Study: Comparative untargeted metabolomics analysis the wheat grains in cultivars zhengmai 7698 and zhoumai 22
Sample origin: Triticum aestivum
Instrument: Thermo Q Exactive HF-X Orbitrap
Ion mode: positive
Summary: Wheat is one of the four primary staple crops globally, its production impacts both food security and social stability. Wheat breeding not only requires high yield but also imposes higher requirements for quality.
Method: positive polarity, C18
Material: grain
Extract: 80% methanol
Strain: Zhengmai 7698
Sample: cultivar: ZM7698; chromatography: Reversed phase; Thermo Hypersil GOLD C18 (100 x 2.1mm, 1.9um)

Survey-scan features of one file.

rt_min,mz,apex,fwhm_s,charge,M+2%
9.70,368.425,6.0e6,5,1,-
9.70,197.079,5.6e6,7,-,-
9.70,521.344,3.8e6,9,-,-
9.70,881.569,3.4e6,6,-,-
9.71,490.287,2.6e7,8,2,-
9.71,744.553,2.3e7,10,1,-
9.71,958.646,1.4e7,12,-,-
9.71,158.964,1.1e7,9,-,-
9.71,746.567,9.6e6,9,-,-
9.71,782.484,6.1e6,7,-,-
9.71,745.478,5.3e6,5,1,-
9.71,812.541,3.7e6,4,1,-
9.71,172.094,3.4e6,8,-,-
9.71,133.003,3.4e6,8,-,-
9.72,872.538,1.8e7,6,1,-
9.72,288.922,1.5e7,12,-,-
9.72,780.550,1.5e7,6,1,-
9.72,107.176,1.4e7,8,-,-
9.72,1031.588,1.3e7,8,-,-
9.72,107.178,1.0e7,8,-,-
9.72,817.543,7.2e6,6,1,-
9.72,397.292,6.2e6,4,-,-
9.72,1025.571,5.7e6,5,-,-
9.72,980.577,5.1e6,5,1,-
9.72,107.287,4.8e6,8,-,-
9.72,485.360,4.7e6,9,-,-
9.72,215.125,4.6e6,7,-,-
9.72,294.939,4.5e6,8,-,-
9.72,356.909,4.4e6,11,-,-
9.72,482.298,4.3e6,6,-,-
9.72,463.318,3.9e6,6,-,-
9.72,629.475,3.7e6,8,1,-
9.72,543.325,3.4e6,6,-,-
9.73,107.064,2.5e7,10,-,-
9.73,133.035,1.1e7,6,-,-
9.73,874.552,1.1e7,6,1,-
9.73,430.914,9.1e6,9,-,-
9.73,220.935,8.4e6,6,-,-
9.73,362.926,7.0e6,10,-,-
9.73,111.021,4.2e6,8,-,-
9.73,465.334,4.0e6,6,-,-
9.73,791.480,4.0e6,6,1,-
9.73,633.454,3.7e6,9,-,-
9.73,933.714,3.6e6,5,1,-
9.73,165.061,3.5e6,6,-,-
9.74,326.305,1.6e7,5,1,-
9.74,617.267,1.3e7,4,1,-
9.74,393.297,1.0e7,8,-,-
9.74,457.350,9.3e6,10,-,-
9.74,413.324,9.3e6,11,1,-
9.74,643.527,8.7e6,6,1,-
9.74,959.649,8.6e6,11,-,-
9.74,851.549,7.5e6,5,1,-
9.74,754.538,7.4e6,9,-,-
9.74,868.531,7.2e6,4,1,-
9.74,766.536,6.9e6,6,-,-
9.74,342.116,6.3e6,8,-,-
9.74,491.290,5.9e6,12,-,-
9.74,134.996,5.2e6,7,-,-
9.74,311.219,5.1e6,9,-,-
9.74,479.313,4.2e6,4,-,-
9.74,203.053,4.1e6,25,-,-
9.74,578.512,3.8e6,6,-,-
9.74,256.079,3.8e6,6,-,-
9.74,411.263,3.6e6,7,-,-
9.75,299.196,7.8e6,4,-,-
9.75,846.549,7.8e6,5,1,-
9.75,369.297,6.9e6,7,1,-
9.75,498.901,5.2e6,8,-,-
9.75,653.475,4.6e6,5,-,-
9.75,482.799,3.3e6,6,-,-
9.76,595.285,1.7e7,4,-,-
9.77,537.535,2.2e7,5,1,-
9.77,325.755,1.9e7,4,2,-
9.77,437.218,9.8e6,3,-,-
9.77,327.221,9.3e6,4,-,-
9.77,399.259,8.6e6,4,-,-
9.77,612.325,6.9e6,4,-,-
9.77,382.280,6.9e6,4,-,-
9.77,373.252,6.4e6,5,-,-
9.77,359.247,5.9e6,3,-,-
9.78,696.509,1.6e7,4,1,-
9.78,490.894,1.6e7,4,2,-
9.78,350.257,1.5e7,3,2,-
9.78,429.373,9.3e6,11,-,-
9.78,239.237,8.9e6,5,-,-
9.78,348.311,5.7e6,2,-,-
9.79,683.543,1.6e7,4,1,-
9.79,1223.893,5.5e6,2,-,-
9.80,399.325,1.5e7,6,-,-
9.80,631.527,1.3e7,3,-,-
9.80,221.586,1.2e7,4,-,-
9.80,304.365,1.2e7,3,-,-
9.80,165.164,9.8e6,8,-,-
9.80,332.288,7.6e6,5,-,-
9.80,369.241,7.0e6,5,-,-
9.80,421.307,5.8e6,4,-,-
9.81,607.026,2.5e7,4,2,-
9.81,305.285,2.4e7,14,-,-
9.81,111.081,2.3e7,10,-,-
9.81,205.195,2.2e7,8,-,-
9.81,281.983,1.9e7,3,-,-
9.81,303.929,1.3e7,3,-,-
9.81,1303.918,1.2e7,7,-,-
9.81,520.340,1.1e7,16,-,-
9.81,282.571,1.1e7,2,-,-
9.81,151.148,9.4e6,8,-,-
9.81,304.588,7.2e6,13,-,-
9.81,283.321,6.0e6,3,-,-
9.82,267.259,2.3e7,10,-,-
9.82,167.143,2.1e7,9,-,-
9.82,153.127,1.9e7,11,-,-
9.82,353.286,1.5e7,3,-,-
9.82,300.963,1.4e7,7,-,-
9.82,575.537,1.3e7,6,-,-
9.82,485.264,1.2e7,3,-,-
9.82,1305.928,9.6e6,6,1,-
9.82,1043.702,9.0e6,3,1,-
9.82,630.922,8.8e6,6,-,-
9.82,283.548,8.7e6,4,-,-
9.82,105.070,8.6e6,8,-,-
9.82,140.885,7.7e6,10,-,-
9.82,271.263,7.6e6,6,-,-
9.82,567.564,7.3e6,3,-,-
9.82,305.681,7.0e6,5,-,-
9.82,221.227,6.3e6,3,-,-
9.82,794.611,1.3e7,13,1,-
9.83,109.065,1.5e7,3,-,-
9.83,104.107,1.4e7,8,-,-
9.83,137.132,1.2e7,6,-,-
9.83,288.287,1.1e7,12,-,-
9.83,179.179,5.2e6,3,-,-
9.83,181.159,2.1e7,9,-,-
9.83,195.174,2.1e7,8,-,-
9.83,223.206,1.9e7,8,-,-
9.83,283.197,7.8e6,4,-,-
9.83,1304.921,7.7e6,7,-,-
9.83,140.887,7.6e6,8,-,-
9.84,209.190,2.5e7,9,-,-
9.84,125.096,1.9e7,10,-,-
9.84,107.086,1.8e7,7,-,-
9.84,123.117,1.6e7,10,-,-
9.84,198.222,1.6e7,8,-,-
9.84,136.120,7.3e6,11,-,-
9.84,563.800,6.4e6,4,-,-
9.84,302.849,6.3e6,4,-,-
9.84,574.535,2.1e7,8,2,-
9.84,139.112,1.9e7,10,-,-
9.84,283.194,1.1e7,11,-,-
9.85,143.126,7.4e6,10,-,-
9.85,178.167,6.0e6,8,-,-
9.86,782.611,8.5e6,3,-,-
9.86,590.510,5.2e6,4,-,-
9.86,266.248,7.8e6,4,-,-
9.87,282.033,1.6e7,2,-,-
9.87,302.255,6.3e6,9,-,-
9.87,304.364,2.6e7,4,-,-
9.87,467.313,1.4e7,6,-,-
9.87,282.029,1.2e7,3,-,-
9.87,382.204,7.5e6,8,-,-
9.88,241.236,2.1e7,11,-,-
9.88,588.543,9.4e6,12,-,-
9.88,439.222,9.0e6,5,-,-
9.89,430.914,9.2e6,7,-,-
9.89,468.316,7.4e6,5,-,-
9.90,221.593,2.4e7,8,-,-
9.90,282.372,2.2e7,4,-,-
9.90,281.018,9.3e6,7,-,-
9.90,584.029,9.2e6,8,-,-
9.90,241.272,9.1e6,5,-,-
9.90,302.850,8.6e6,3,-,-
9.90,305.166,7.4e6,10,-,-
9.90,282.571,5.6e6,6,-,-
9.90,610.576,5.2e6,8,-,-
9.90,320.235,2.2e7,13,-,-
9.90,283.548,9.3e6,3,-,-
9.90,305.681,8.8e6,4,-,-
9.90,305.360,6.6e6,4,-,-
9.91,282.334,2.3e7,8,-,-
9.91,307.271,2.2e7,14,-,-
9.91,304.322,2.0e7,2,-,-
9.91,282.217,1.8e7,2,-,-
9.91,304.189,1.5e7,5,-,-
9.91,467.276,9.3e6,3,-,-
9.91,449.266,9.3e6,4,-,-
9.91,633.150,8.4e6,6,-,-
9.91,352.252,1.1e7,5,-,-
9.91,373.252,1.0e7,8,-,-
9.91,320.226,9.7e6,6,-,-
9.91,928.775,7.5e6,3,-,-
9.91,563.453,6.3e6,3,3,-
9.91,485.286,5.3e6,4,-,-
9.92,529.251,2.4e7,6,1,-
9.92,282.328,2.0e7,3,-,-
9.92,304.316,1.7e7,2,-,-
9.92,508.273,1.1e7,6,-,-
9.92,283.311,9.6e6,5,-,-
9.92,321.238,7.3e6,10,-,-
9.92,367.235,2.6e7,10,-,-
9.92,221.588,1.9e7,2,-,-
9.92,282.339,1.8e7,3,-,-
9.92,304.328,1.4e7,4,-,-
9.92,434.219,1.1e7,12,-,-
9.92,303.929,6.8e6,7,-,-
9.93,769.498,1.1e7,39,-,-
9.93,164.152,5.8e6,9,-,-
9.93,301.754,2.2e7,10,-,-
9.93,282.198,1.8e7,6,-,-
9.93,304.169,1.5e7,9,-,-
9.93,305.291,1.3e7,5,-,-
9.93,304.177,1.0e7,9,-,-
9.93,331.261,6.6e6,2,-,-
9.93,300.960,6.4e6,4,-,-
9.93,362.926,6.2e6,4,-,-
9.93,304.597,4.3e6,3,-,-
9.94,440.236,5.0e6,3,-,-
9.94,634.150,4.8e6,4,-,-
9.94,521.344,4.7e6,7,-,-
9.94,804.507,3.7e6,3,-,-
9.95,382.280,8.2e6,4,-,-
9.95,443.334,5.4e6,41,-,-
9.95,281.267,4.5e6,10,-,-
9.96,116.986,2.2e7,5,-,-
9.96,304.211,1.7e7,6,-,-
9.96,304.298,1.5e7,4,-,-
9.96,282.313,1.4e7,3,-,-
9.96,282.234,1.3e7,3,-,-
9.96,304.199,8.7e6,4,-,-
9.96,305.231,5.2e6,6,-,-
9.96,453.355,5.0e6,5,-,-
9.96,817.579,4.0e6,9,-,-
9.97,282.526,3.9e6,4,-,-
9.97,305.162,3.7e6,4,-,-
9.97,545.402,3.5e6,11,-,-
9.98,881.738,7.9e6,4,1,-
9.98,768.569,5.1e6,3,-,-
9.98,243.110,4.6e6,21,-,-
9.99,606.483,1.8e7,5,1,-
9.99,305.238,7.0e6,5,-,-
9.99,263.237,6.9e6,14,-,-
9.99,304.367,6.9e6,3,-,-
9.99,817.542,4.5e6,8,-,-
9.99,616.438,4.1e6,4,-,-
9.99,1108.785,3.9e6,5,-,-
10.00,379.335,2.2e7,4,1,-
10.00,695.421,2.2e7,6,1,-
10.00,335.243,2.0e7,5,1,-
10.00,303.230,1.6e7,6,-,-
10.00,335.167,1.3e7,6,-,-
10.00,369.298,5.3e6,12,-,-
10.00,413.324,5.2e6,25,-,-
10.00,763.408,5.0e6,6,-,-
10.00,389.302,4.3e6,7,-,-
10.00,739.508,3.9e6,17,-,-
10.00,531.486,3.4e6,7,-,-
10.01,621.416,1.4e7,4,1,-
10.01,337.205,1.2e7,6,-,-
10.01,929.654,1.2e7,5,1,-
10.01,605.452,8.8e6,5,1,-
10.01,304.311,8.2e6,3,-,-
10.01,770.501,6.5e6,28,-,-
10.01,866.668,6.2e6,16,-,-
10.01,793.495,6.2e6,15,1,-
10.01,367.269,6.2e6,5,-,-
10.01,487.297,5.9e6,6,-,-
10.01,816.574,5.7e6,12,-,-
10.01,579.386,4.8e6,7,-,-
10.01,746.567,4.6e6,17,-,-
10.01,997.642,4.5e6,3,-,-
10.01,703.475,4.0e6,4,-,-
10.01,668.455,3.9e6,6,-,-
10.01,757.391,3.7e6,6,-,-
10.01,991.628,3.7e6,6,-,-
10.02,282.264,2.5e7,3,-,-
10.02,387.182,1.4e7,7,1,-
10.02,693.324,1.2e7,5,1,-
10.02,305.248,9.1e6,5,-,-
10.02,341.185,5.8e6,5,-,-
10.02,337.167,5.4e6,5,-,-
10.02,689.403,4.4e6,5,-,-
10.02,411.362,4.2e6,8,-,-
10.02,363.287,4.0e6,7,-,-
10.02,1107.777,3.8e6,7,-,-
10.02,413.341,3.7e6,7,-,-
10.02,650.439,3.7e6,5,-,-
10.02,281.295,3.4e6,15,-,-
10.03,531.261,2.6e7,5,1,-
10.03,509.279,2.6e7,5,1,-
10.03,679.475,1.2e7,12,1,-
10.03,437.193,6.2e6,20,-,-
10.03,227.116,6.2e6,20,-,-
10.03,519.325,4.9e6,16,-,-
10.03,838.557,4.6e6,7,1,-
10.03,687.479,4.4e6,9,1,-
10.03,447.269,3.7e6,5,-,-
10.03,441.253,3.7e6,6,-,-
10.04,383.367,1.0e7,13,1,-
10.04,339.290,1.0e7,6,-,-
10.04,325.194,4.5e6,5,-,-
10.04,399.308,4.0e6,41,-,-
10.05,435.323,8.9e6,7,-,-
10.05,429.297,8.4e6,5,1,-
10.05,529.174,7.2e6,8,1,-
10.05,267.157,5.6e6,49,-,-
10.05,357.300,5.5e6,6,1,-
10.06,409.271,9.3e6,5,1,-
10.06,523.157,7.9e6,5,1,-
10.06,738.504,7.5e6,18,-,-
10.06,455.169,6.9e6,7,1,-
10.06,800.579,5.3e6,17,-,-
10.06,597.161,5.1e6,7,-,-
10.06,551.503,3.8e6,10,-,-
10.07,573.533,5.9e6,5,1,-
10.07,629.511,5.5e6,17,1,-
10.07,665.149,5.3e6,6,-,-
10.07,542.322,5.1e6,28,-,-
10.07,815.481,5.0e6,15,-,-
10.07,551.551,3.6e6,4,1,-
10.07,487.359,3.6e6,42,-,-
10.08,510.355,1.0e7,6,1,-
10.08,710.518,5.5e6,7,-,-
10.08,437.360,2.3e7,8,1,-
10.08,304.244,7.4e6,3,-,-
10.08,465.334,6.0e6,9,1,-
10.08,445.292,3.9e6,5,-,-
10.09,512.504,2.5e7,5,1,7
10.09,532.337,1.1e7,7,-,-
10.09,791.480,8.1e6,24,-,-
10.09,548.371,7.7e6,6,1,-
10.09,570.353,7.4e6,7,1,-
10.09,874.552,6.9e6,22,1,-
10.09,822.563,6.1e6,13,1,-
10.09,278.245,6.0e6,24,-,-
10.09,451.318,5.7e6,6,1,-
10.09,410.762,5.5e6,17,2,-
10.10,388.355,2.6e7,8,1,-
10.10,872.538,1.2e7,20,1,-
10.10,366.373,9.9e6,8,1,-
10.10,1096.045,6.5e6,11,1,33
10.10,134.996,6.0e6,37,-,-
10.10,760.486,5.9e6,16,1,-
10.10,671.485,5.5e6,8,1,-
10.10,203.053,4.6e6,92,-,-
10.10,103.007,4.4e6,31,-,-
10.11,587.428,8.8e6,9,1,-
10.11,408.308,8.2e6,5,1,-
10.11,165.061,4.0e6,18,-,-
10.11,266.173,3.4e6,5,-,-
10.12,509.344,6.4e6,6,-,-
10.12,250.178,6.4e6,5,-,-
10.12,635.465,5.4e6,11,-,-
10.12,792.483,3.5e6,28,-,-
10.13,181.038,7.9e6,28,-,-
10.13,424.897,5.6e6,15,-,-
10.13,717.527,3.7e6,11,1,-
10.13,471.236,3.5e6,6,-,-
10.14,392.313,4.6e6,5,-,-
10.15,135.033,6.1e6,36,-,-
10.15,401.302,5.0e6,15,-,-
10.15,643.283,4.7e6,6,-,-
10.15,601.479,4.5e6,8,1,-
10.15,621.301,4.4e6,8,1,-
10.15,398.264,3.4e6,8,-,-
10.16,291.268,2.3e7,9,1,-
10.16,371.294,7.2e6,5,1,-
10.16,273.258,4.1e6,9,-,-
10.16,313.211,3.7e6,7,-,-
10.17,305.245,6.0e6,5,-,-
10.17,392.247,4.7e6,9,-,-
10.17,497.323,3.4e6,8,-,-
10.18,385.226,6.9e6,5,-,-
10.18,356.909,4.9e6,16,-,-
10.18,543.350,4.6e6,5,-,-
10.18,543.100,4.4e6,6,1,-
10.18,459.248,4.1e6,8,-,-
10.19,573.147,1.5e7,6,1,35
10.19,445.271,6.9e6,5,1,-
10.20,158.964,1.8e7,36,-,-
10.20,362.926,1.3e7,16,-,-
10.20,220.935,1.1e7,16,-,-
10.20,498.901,9.4e6,15,-,-
10.20,566.888,7.1e6,15,-,-
10.20,409.271,4.8e6,5,-,-
10.20,601.372,4.8e6,5,1,-
10.20,167.023,4.7e6,35,-,-
10.20,770.850,3.9e6,14,-,-
10.20,492.884,3.8e6,15,-,-
10.20,667.454,3.5e6,16,-,-
10.21,288.922,1.8e7,16,-,-
10.21,1175.868,9.4e6,6,1,29
10.21,861.512,8.3e6,7,1,22
10.21,441.336,4.0e6,6,-,-
10.21,657.505,3.7e6,26,-,-
10.21,351.287,3.7e6,6,-,-
10.22,463.318,8.6e6,5,1,-
10.22,515.263,3.6e6,7,-,-
10.24,801.548,1.5e7,9,-,-
10.24,397.383,8.7e6,9,1,-
10.24,667.416,6.2e6,8,-,-
10.24,634.876,5.7e6,15,-,-
